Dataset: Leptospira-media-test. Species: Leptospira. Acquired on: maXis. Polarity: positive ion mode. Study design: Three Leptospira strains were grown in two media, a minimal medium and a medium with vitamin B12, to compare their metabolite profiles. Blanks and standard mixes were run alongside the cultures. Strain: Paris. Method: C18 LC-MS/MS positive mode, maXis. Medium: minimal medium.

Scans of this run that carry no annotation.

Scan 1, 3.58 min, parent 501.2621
Main peaks [25-100%]: 498.2511; 498.7533; 501.2593. Other peaks [0-25%]: 133.0874; 261.1307; 476.2396; 476.7448; 499.2523; 499.7599.

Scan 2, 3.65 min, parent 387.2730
Main peaks [25-100%]: 205.1320. Other peaks [0-25%]: 178.1220; 206.1353.

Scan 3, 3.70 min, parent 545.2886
Main peaks [25-100%]: 542.2751; 542.7792; 545.2864. Other peaks [0-25%]: 89.0606; 133.0871; 137.0633; 177.1167; 267.0545; 337.1035; 349.1803; 393.2129; 437.2348; 520.2667; 543.2769.

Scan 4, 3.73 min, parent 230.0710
Main peaks [25-100%]: 105.0339; 149.0596; 215.0213. Other peaks [0-25%]: 77.0409; 95.0489; 106.0366; 145.0164; 150.0636; 179.0000; 197.0138.

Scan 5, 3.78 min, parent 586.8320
Main peaks [25-100%]: 89.0603; 133.0848; 155.0709; 177.1156; 199.0960; 217.1017; 261.1298; 305.1569; 349.1807; 393.2089; 437.2344; 481.2599. Other peaks [0-25%]: 111.0450; 558.0121.

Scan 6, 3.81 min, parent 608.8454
Main peaks [25-100%]: 89.0613; 133.0847; 305.1560; 349.1836; 393.2120; 437.2365; 481.2646; 586.3088. Other peaks [0-25%]: 177.1138; 217.1040; 243.1225; 261.1317; 287.1539; 525.2953.

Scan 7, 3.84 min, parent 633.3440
Main peaks [25-100%]: 630.3306; 633.3386. Other peaks [0-25%]: 89.0614; 133.0859; 177.1146; 305.1599; 349.1839; 393.2139; 437.2415; 481.2658; 525.2875; 630.8302; 631.3317; 631.8369.

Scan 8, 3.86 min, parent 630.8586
Main peaks [25-100%]: 89.0606; 133.0863; 177.1128; 393.2072; 437.2308; 481.2590. Other peaks [0-25%]: 87.0448; 155.0681; 199.0927; 243.1257; 305.1558; 349.1854; 525.2923; 608.3055.

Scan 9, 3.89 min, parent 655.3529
Main peaks [25-100%]: 652.3420; 655.3518. Other peaks [0-25%]: 89.0614; 133.0867; 177.1138; 261.1296; 305.1597; 349.1832; 393.2106; 437.2357; 481.2648; 652.8421; 653.3414; 653.8416.

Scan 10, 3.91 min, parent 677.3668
Main peaks [25-100%]: 674.3564; 677.3637. Other peaks [0-25%]: 89.0601; 133.0853; 177.1121; 217.1061; 305.1564; 349.1863; 393.2104; 437.2371; 481.2620; 674.8563; 675.3555; 675.8561.

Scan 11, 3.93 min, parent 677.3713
Main peaks [25-100%]: 677.3624. Other peaks [0-25%]: 87.0447; 89.0598; 133.0854; 177.1122; 331.1717; 349.1917; 393.2081; 437.2373; 481.2644; 525.2819; 674.3572; 674.8573; 675.3600.

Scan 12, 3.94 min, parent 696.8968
Main peaks [25-100%]: 89.0604; 133.0870; 177.1102. Other peaks [0-25%]: 144.0777; 155.0719; 175.0981; 239.1534; 261.1324; 305.1587; 349.1834; 393.2094; 437.2338; 481.2637; 525.2929.

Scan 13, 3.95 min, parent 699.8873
Main peaks [25-100%]: 696.3619; 696.8693; 699.8785. Other peaks [0-25%]: 133.0866; 177.1122; 261.1320; 305.1586; 349.1841; 393.2115; 437.2386; 481.2637; 525.2900; 697.3715; 697.8799.

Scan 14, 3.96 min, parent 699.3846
Main peaks [25-100%]: 696.3693; 699.3788. Other peaks [0-25%]: 89.0598; 133.0866; 177.1161; 349.1889; 393.2107; 437.2337; 481.2602; 525.2903; 569.3131; 696.8671; 697.3720; 697.8694.

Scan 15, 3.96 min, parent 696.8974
Main peaks [25-100%]: 89.0586; 133.0869; 177.1134; 437.2354; 481.2615. Other peaks [0-25%]: 87.0454; 111.0398; 113.0601; 131.0686; 261.1315; 305.1600; 331.1780; 393.2144; 525.2865.

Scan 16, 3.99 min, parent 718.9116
Main peaks [25-100%]: 89.0609; 133.0866; 177.1124; 349.1865; 481.2589. Other peaks [0-25%]: 155.0741; 217.1037; 221.1396; 239.1502; 261.1278; 305.1537; 393.2113; 437.2374; 525.2916.

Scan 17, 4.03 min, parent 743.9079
Main peaks [25-100%]: 133.0880; 740.3925; 740.8967; 743.9061. Other peaks [0-25%]: 89.0565; 137.0603; 155.0730; 177.1096; 261.1298; 349.1881; 437.2376; 525.2932; 569.3152; 741.3862.

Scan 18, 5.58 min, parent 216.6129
Main peaks [25-100%]: 158.0497; 176.0598; 192.0912; 194.0715; 209.1017. Other peaks [0-25%]: 140.0394.

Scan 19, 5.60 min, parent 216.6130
Main peaks [25-100%]: 158.0500; 176.0611; 192.0924; 194.0700; 202.0926; 209.0963. Other peaks [0-25%]: 181.0257; 182.0479.

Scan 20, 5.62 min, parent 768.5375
Main peaks [25-100%]: 376.2606; 398.2419. Other peaks [0-25%]: 377.2650; 393.2877; 394.2702; 399.2462.

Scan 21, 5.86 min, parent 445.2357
Main peaks [25-100%]: 285.2432; 405.2027; 421.1660; 439.1778. Other peaks [0-25%]: 136.9304; 172.9511; 195.0030; 228.9781; 270.9292; 308.9449; 364.9706; 387.1906; 406.2065; 440.1802.

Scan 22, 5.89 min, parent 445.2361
Main peaks [25-100%]: 285.2441; 308.9444; 405.2008; 421.1674. Other peaks [0-25%]: 120.9670; 195.0037; 210.9704; 228.9795; 364.9683; 387.1933; 406.2066; 422.1738; 439.1757; 440.1870.

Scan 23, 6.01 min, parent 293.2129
Main peaks [25-100%]: 151.1126; 293.2119. Other peaks [0-25%]: 122.0735; 123.0809; 135.0797; 147.1201; 152.1139.

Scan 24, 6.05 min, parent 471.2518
Main peaks [25-100%]: 311.2581; 431.2182; 447.1830. Other peaks [0-25%]: 195.0015; 228.9815; 308.9474; 312.2641; 351.2519; 364.9698; 391.1588; 413.2102; 429.1722; 432.2233; 448.1855.

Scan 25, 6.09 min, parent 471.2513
Main peaks [25-100%]: 311.2600; 431.2169; 447.1802. Other peaks [0-25%]: 120.9649; 195.0032; 210.9682; 228.9692; 299.2600; 312.2662; 413.2076; 429.1640; 432.2173; 448.1818; 465.1963.

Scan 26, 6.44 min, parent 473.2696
Main peaks [25-100%]: 313.2751; 433.2339; 449.1962; 467.2109. Other peaks [0-25%]: 195.0042; 228.9790; 308.9464; 314.2773; 353.2684; 364.9738; 415.2232; 431.1890; 434.2345; 450.1985.

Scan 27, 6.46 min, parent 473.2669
Main peaks [25-100%]: 308.9449; 313.2748; 433.2340; 449.1977; 467.2090. Other peaks [0-25%]: 195.0035; 228.9792; 270.9308; 314.2758; 326.9569; 364.9706; 415.2261; 434.2372; 468.2112.

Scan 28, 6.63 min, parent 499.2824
Main peaks [25-100%]: 339.2903; 459.2494; 475.2129; 476.2170. Other peaks [0-25%]: 172.9513; 195.0030; 228.9778; 308.9475; 340.2939; 364.9695; 441.2375; 457.2043; 460.2548; 493.2266.

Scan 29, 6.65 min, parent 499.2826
Main peaks [25-100%]: 339.2912; 459.2489; 475.2130; 476.2176. Other peaks [0-25%]: 195.0023; 228.9774; 308.9442; 339.2274; 340.2942; 364.9715; 441.2373; 457.2057; 460.2530; 493.2227.

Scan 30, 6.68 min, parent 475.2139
Main peaks [25-100%]: 339.2894. Other peaks [0-25%]: 95.0861; 124.0138; 136.9312; 172.9549; 210.9660; 216.0658; 228.9785; 308.2970; 475.2144.

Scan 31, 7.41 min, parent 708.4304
Main peaks [25-100%]: 283.2641; 708.4271. Other peaks [0-25%]: 87.0438; 89.0610; 133.0868; 239.2403; 284.2750; 705.4163; 705.9180.

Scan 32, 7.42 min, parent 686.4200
Main peaks [25-100%]: 283.2660; 686.4146. Other peaks [0-25%]: 133.0875; 284.2654; 437.2249; 683.4089; 683.9094; 684.4208.

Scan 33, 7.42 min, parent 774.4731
Main peaks [25-100%]: 283.2633; 774.4666. Other peaks [0-25%]: 89.0594; 133.0870; 284.2654; 285.2674; 309.2875; 771.4526; 771.9561; 772.4645.

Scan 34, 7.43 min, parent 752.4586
Main peaks [25-100%]: 283.2629; 752.4533. Other peaks [0-25%]: 89.0610; 133.0874; 177.1140; 284.2678; 349.1884; 749.4471; 749.9444; 750.4526.

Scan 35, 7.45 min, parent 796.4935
Main peaks [25-100%]: 133.0847; 283.2650; 284.2690; 793.4667; 793.9712; 794.4711. Other peaks [0-25%]: 89.0621; 177.1165; 481.2599; 794.9709.

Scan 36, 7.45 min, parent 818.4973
Main peaks [25-100%]: 283.2640; 818.4949. Other peaks [0-25%]: 89.0605; 133.0840; 284.2642; 331.1733; 437.2411; 730.4423; 815.4874; 815.9879; 816.4799; 816.9930.

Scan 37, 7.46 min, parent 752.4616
Main peaks [25-100%]: 283.2633; 752.4532. Other peaks [0-25%]: 89.0612; 133.0869; 177.1098; 221.1426; 239.1511; 284.2665; 437.2355; 481.2546; 749.4413; 749.9446; 750.4456; 750.9380.

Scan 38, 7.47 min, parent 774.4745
Main peaks [25-100%]: 283.2637; 774.4686. Other peaks [0-25%]: 87.0459; 133.0850; 177.1149; 284.2718; 349.1815; 763.4730; 771.4598; 771.9595; 772.4608; 772.9579.

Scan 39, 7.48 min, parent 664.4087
Main peaks [25-100%]: 283.2645; 664.4017. Other peaks [0-25%]: 89.0605; 133.0860; 284.2672; 309.2819; 331.1759; 622.0325; 641.7045; 661.3924; 661.8922; 662.3891.

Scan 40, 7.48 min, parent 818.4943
Main peaks [25-100%]: 283.2648; 818.4918. Other peaks [0-25%]: 89.0604; 133.0863; 177.1103; 284.2677; 331.1787; 437.2505; 481.2683; 685.8596; 815.4843; 815.9732; 816.4854; 816.9883.

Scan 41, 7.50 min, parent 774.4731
Main peaks [25-100%]: 283.2638; 774.4653. Other peaks [0-25%]: 87.0458; 113.0624; 133.0847; 155.0715; 177.1151; 284.2669; 393.2097; 730.4417; 771.4619; 771.9600; 772.4752; 772.9585.

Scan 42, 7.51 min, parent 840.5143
Main peaks [25-100%]: 283.2645; 840.5052. Other peaks [0-25%]: 89.0593; 113.0627; 133.0867; 177.1126; 239.2394; 255.2332; 284.2696; 285.2705; 309.2832; 837.4927; 838.0055; 838.5061.

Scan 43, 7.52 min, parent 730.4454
Main peaks [25-100%]: 283.2630; 730.4398. Other peaks [0-25%]: 89.0607; 133.0858; 177.1117; 239.1538; 284.2645; 285.2719; 309.2790; 437.2398; 481.2571; 727.4276; 727.9271; 728.4290.

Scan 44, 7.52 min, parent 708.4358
Main peaks [25-100%]: 283.2640; 708.4262. Other peaks [0-25%]: 89.0607; 111.0449; 133.0879; 284.2688; 285.2723; 287.1497; 309.2755; 437.2386; 705.4178; 705.9228; 706.4247; 706.9285.

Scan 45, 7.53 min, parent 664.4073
Main peaks [25-100%]: 283.2634; 664.4001. Other peaks [0-25%]: 89.0621; 111.0449; 133.0880; 155.0765; 177.1131; 195.1077; 284.2627; 309.2812; 622.0357; 661.3934; 661.8920; 662.3889.

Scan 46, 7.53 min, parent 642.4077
Main peaks [25-100%]: 133.0851; 283.2634; 639.3783; 639.8859. Other peaks [0-25%]: 89.0579; 111.0434; 177.1130; 284.2687; 285.2701; 309.2795; 625.3641; 640.3735.

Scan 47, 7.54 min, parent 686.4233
Main peaks [25-100%]: 283.2633; 686.4140. Other peaks [0-25%]: 89.0609; 133.0885; 177.1140; 284.2671; 287.1494; 309.2784; 437.2281; 661.3950; 683.4020; 683.9072; 684.4052; 684.9073.

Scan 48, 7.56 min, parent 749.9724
Main peaks [25-100%]: 283.2646. Other peaks [0-25%]: 89.0603; 131.0683; 133.0851; 177.1122; 284.2680; 375.2018; 393.2112.

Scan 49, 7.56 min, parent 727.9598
Main peaks [25-100%]: 283.2635; 284.2668. Other peaks [0-25%]: 89.0611; 133.0861; 155.0668; 199.0966; 287.1499; 331.1740; 393.2058; 419.2279; 437.2398; 481.2687; 543.3849; 664.4039.

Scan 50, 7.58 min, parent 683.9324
Main peaks [25-100%]: 283.2641. Other peaks [0-25%]: 89.0589; 133.0860; 177.1102; 243.1237; 284.2674; 309.2802; 525.2928; 664.7301; 680.4155.

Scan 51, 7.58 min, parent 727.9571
Main peaks [25-100%]: 283.2635. Other peaks [0-25%]: 89.0623; 133.0854; 177.1103; 284.2653; 686.9262.

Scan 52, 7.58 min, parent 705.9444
Main peaks [25-100%]: 283.2638. Other peaks [0-25%]: 89.0609; 133.0845; 155.0699; 177.1146; 184.0767; 255.2274; 284.2657; 285.2703; 309.2818; 349.1854; 481.2544; 683.4233.

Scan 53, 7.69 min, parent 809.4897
Main peaks [25-100%]: 309.2794; 809.4866. Other peaks [0-25%]: 89.0608; 133.0868; 310.2824; 311.2873; 375.2029; 806.4773; 806.9706; 807.4780.

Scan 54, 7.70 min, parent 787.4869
Main peaks [25-100%]: 309.2787; 310.2802; 784.9669. Other peaks [0-25%]: 89.0595; 133.0889; 177.1139; 239.1503; 311.2949; 759.4635; 784.4670; 785.4720.

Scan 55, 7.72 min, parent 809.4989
Main peaks [25-100%]: 309.2808; 809.4869. Other peaks [0-25%]: 310.2803; 311.2991; 806.4848; 806.9808; 807.4831.

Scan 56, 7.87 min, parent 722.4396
Main peaks [25-100%]: 311.2963; 722.4419. Other peaks [0-25%]: 133.0895; 312.2983; 577.5150; 578.5167; 579.5259; 719.4192; 719.9385.

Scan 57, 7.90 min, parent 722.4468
Main peaks [25-100%]: 311.2965; 722.4426. Other peaks [0-25%]: 133.0844; 312.2988; 578.5183; 719.4377.

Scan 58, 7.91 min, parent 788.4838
Main peaks [25-100%]: 311.2946; 788.4838. Other peaks [0-25%]: 133.0826; 311.2573; 312.2989; 785.4787; 785.9631.

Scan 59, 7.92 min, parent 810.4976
Main peaks [25-100%]: 311.2931; 810.4950. Other peaks [0-25%]: 89.0602; 133.0883; 312.2970; 807.4924.

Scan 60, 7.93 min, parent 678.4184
Main peaks [25-100%]: 311.2964; 678.4156. Other peaks [0-25%]: 133.0871; 177.1114; 312.3017; 675.4102; 675.9135.

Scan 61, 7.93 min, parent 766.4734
Main peaks [25-100%]: 311.2933; 766.4684. Other peaks [0-25%]: 133.0855; 312.3028; 763.4630; 763.9662; 764.4640; 764.9611.

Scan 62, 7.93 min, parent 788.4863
Main peaks [25-100%]: 788.4818. Other peaks [0-25%]: 89.0604; 177.1162; 311.2943; 312.3001; 700.4147; 785.4623; 785.9694; 786.4719.

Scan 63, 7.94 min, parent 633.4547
Main peaks [25-100%]: 633.4535. Other peaks [0-25%]: 198.1509; 311.2924; 312.2960; 525.2877.

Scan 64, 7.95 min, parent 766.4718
Main peaks [25-100%]: 311.2941; 766.4690. Other peaks [0-25%]: 89.0620; 133.0837; 177.1135; 312.2985; 375.1994; 481.2634; 700.4206; 763.4478; 763.9639; 764.4628.

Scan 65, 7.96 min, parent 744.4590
Main peaks [25-100%]: 311.2939; 744.4543. Other peaks [0-25%]: 89.0595; 133.0833; 155.0729; 287.1444; 312.2986; 419.2164; 603.5312; 741.4568; 741.9461.

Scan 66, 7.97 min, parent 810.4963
Main peaks [25-100%]: 311.2959; 810.4916. Other peaks [0-25%]: 89.0599; 133.0866; 177.1117; 312.2973; 483.3603; 525.2896; 766.4702; 807.4891; 807.9910; 808.4957.

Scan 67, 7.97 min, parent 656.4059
Main peaks [25-100%]: 311.2966; 656.4025. Other peaks [0-25%]: 133.0874; 312.3000; 636.0475; 636.3863; 653.3557; 653.3953; 653.9050.

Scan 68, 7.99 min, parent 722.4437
Main peaks [25-100%]: 311.2954; 722.4439. Other peaks [0-25%]: 87.0444; 133.0837; 199.0932; 312.2965; 419.2357; 437.2371; 578.5230; 719.4396; 719.9412; 720.3973; 720.4402.

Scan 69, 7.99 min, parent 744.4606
Main peaks [25-100%]: 311.2945; 744.4538. Other peaks [0-25%]: 89.0604; 133.0872; 177.1120; 305.1579; 312.3000; 349.1874; 437.2350; 465.3562; 603.5404; 741.4434; 741.9483; 742.4454.

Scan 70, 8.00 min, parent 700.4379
Main peaks [25-100%]: 311.2952; 700.4278. Other peaks [0-25%]: 87.0452; 89.0608; 133.0863; 177.1148; 305.1567; 311.2457; 312.2965; 437.2322; 697.4271; 697.9170; 698.4186; 698.9258.

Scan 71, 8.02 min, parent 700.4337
Main peaks [25-100%]: 311.2944; 700.4280. Other peaks [0-25%]: 89.0607; 133.0870; 177.1123; 312.2979; 393.2097; 634.3827; 680.7428; 697.3406; 697.4133; 697.9153; 698.4218.

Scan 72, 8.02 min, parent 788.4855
Main peaks [25-100%]: 311.2952; 788.4779. Other peaks [0-25%]: 89.0604; 133.0874; 177.1140; 287.1483; 312.2981; 437.2388; 481.2635; 722.3928; 785.4734; 785.9755; 786.4753; 786.9682.

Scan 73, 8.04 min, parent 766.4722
Main peaks [25-100%]: 311.2955; 766.4686. Other peaks [0-25%]: 89.0609; 133.0847; 155.0704; 177.1121; 305.1534; 312.2989; 349.1825; 481.2596; 763.4650; 763.9579; 764.4599; 764.9652.

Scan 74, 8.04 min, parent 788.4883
Main peaks [25-100%]: 311.2947; 788.4815. Other peaks [0-25%]: 89.0595; 133.0868; 177.1128; 312.2981; 313.3051; 331.1791; 437.2349; 482.2675; 525.2892; 785.4665; 785.9785; 786.4753.

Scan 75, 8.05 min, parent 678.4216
Main peaks [25-100%]: 311.2953; 678.4156. Other peaks [0-25%]: 89.0601; 133.0866; 134.0900; 155.0732; 177.1121; 312.2983; 481.2643; 675.4033; 675.9132; 676.4100.

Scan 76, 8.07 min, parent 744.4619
Main peaks [25-100%]: 311.2950; 744.4545. Other peaks [0-25%]: 89.0615; 133.0852; 177.1129; 311.2311; 312.2983; 331.1727; 437.2393; 603.5363; 741.4485; 741.9548; 742.4459; 742.9493.

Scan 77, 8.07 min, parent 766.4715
Main peaks [25-100%]: 311.2949; 766.4673. Other peaks [0-25%]: 89.0605; 133.0863; 177.1119; 287.1449; 312.2998; 313.3043; 481.2657; 483.3600; 763.4602; 763.9605; 764.4546; 764.9647.

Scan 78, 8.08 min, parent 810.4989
Main peaks [25-100%]: 311.2944; 810.4936. Other peaks [0-25%]: 87.0447; 89.0610; 133.0866; 177.1127; 312.3001; 525.2859; 744.4459; 744.9592; 807.4908; 807.9872; 808.4875; 808.9871.

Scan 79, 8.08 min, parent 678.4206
Main peaks [25-100%]: 311.2948; 678.4163. Other peaks [0-25%]: 89.0605; 133.0840; 177.1109; 243.1191; 312.2992; 313.2900; 375.1976; 525.2856; 675.4069; 675.4641; 675.9019; 676.4077.

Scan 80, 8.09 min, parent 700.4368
Main peaks [25-100%]: 311.2950; 700.4285. Other peaks [0-25%]: 89.0584; 133.0857; 155.0710; 177.1149; 199.0984; 243.1198; 312.2999; 313.2973; 437.2318; 697.4175; 697.9190; 698.4263.

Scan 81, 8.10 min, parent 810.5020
Main peaks [25-100%]: 311.2952; 810.4933. Other peaks [0-25%]: 89.0614; 133.0855; 177.1133; 312.3005; 313.2982; 744.4573; 788.4835; 788.9741; 807.4875; 807.9861; 808.4807; 808.9874.

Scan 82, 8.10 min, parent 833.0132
Main peaks [25-100%]: 311.2948; 833.0091. Other peaks [0-25%]: 89.0593; 133.0867; 177.1155; 312.2976; 331.1820; 525.2917; 744.4587; 766.9645; 810.5054; 829.5021; 829.9979; 830.4992.

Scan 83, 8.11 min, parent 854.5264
Main peaks [25-100%]: 311.2951; 854.5219. Other peaks [0-25%]: 89.0589; 133.0862; 177.1113; 312.2981; 766.4668; 766.9640; 788.4799; 788.9847; 833.0091; 851.5149; 852.0195; 852.5162.

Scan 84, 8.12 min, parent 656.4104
Main peaks [25-100%]: 311.2949; 656.4022. Other peaks [0-25%]: 89.0604; 133.0856; 155.0726; 177.1140; 243.1244; 312.2983; 437.2446; 439.3384; 637.0490; 653.3973; 653.8954; 654.3998.

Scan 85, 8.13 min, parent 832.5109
Main peaks [25-100%]: 311.2952; 832.5063. Other peaks [0-25%]: 89.0580; 133.0863; 177.1126; 312.2986; 744.4517; 744.9636; 766.4612; 766.9695; 810.5030; 829.5018; 829.9977; 830.5039.

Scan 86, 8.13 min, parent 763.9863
Main peaks [25-100%]: 311.2952. Other peaks [0-25%]: 89.0609; 133.0862; 177.1150; 287.1443; 312.3005; 700.4285; 761.5017.

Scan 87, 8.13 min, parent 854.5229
Main peaks [25-100%]: 311.2951; 854.5209. Other peaks [0-25%]: 87.0458; 133.0872; 177.1124; 312.2995; 744.4573; 766.4651; 766.9672; 767.4695; 810.4924; 851.5123; 852.0186; 852.5168.

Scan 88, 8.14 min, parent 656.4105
Main peaks [25-100%]: 311.2952; 656.4026. Other peaks [0-25%]: 89.0616; 133.0855; 137.0604; 177.1132; 243.1242; 287.1523; 312.2985; 313.3044; 653.3958; 653.8982; 654.3970.

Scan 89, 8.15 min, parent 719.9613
Main peaks [25-100%]: 311.2949. Other peaks [0-25%]: 89.0612; 133.0864; 155.0696; 177.1132; 312.2964; 437.2263; 481.2572; 577.5192; 578.5245; 717.4752.

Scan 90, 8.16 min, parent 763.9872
Main peaks [25-100%]: 311.2950. Other peaks [0-25%]: 89.0605; 133.0860; 177.1136; 312.2978; 313.2999; 375.1986; 700.4321; 761.5009.

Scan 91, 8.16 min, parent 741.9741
Main peaks [25-100%]: 311.2949. Other peaks [0-25%]: 89.0590; 133.0869; 177.1122; 312.2993; 603.5298.
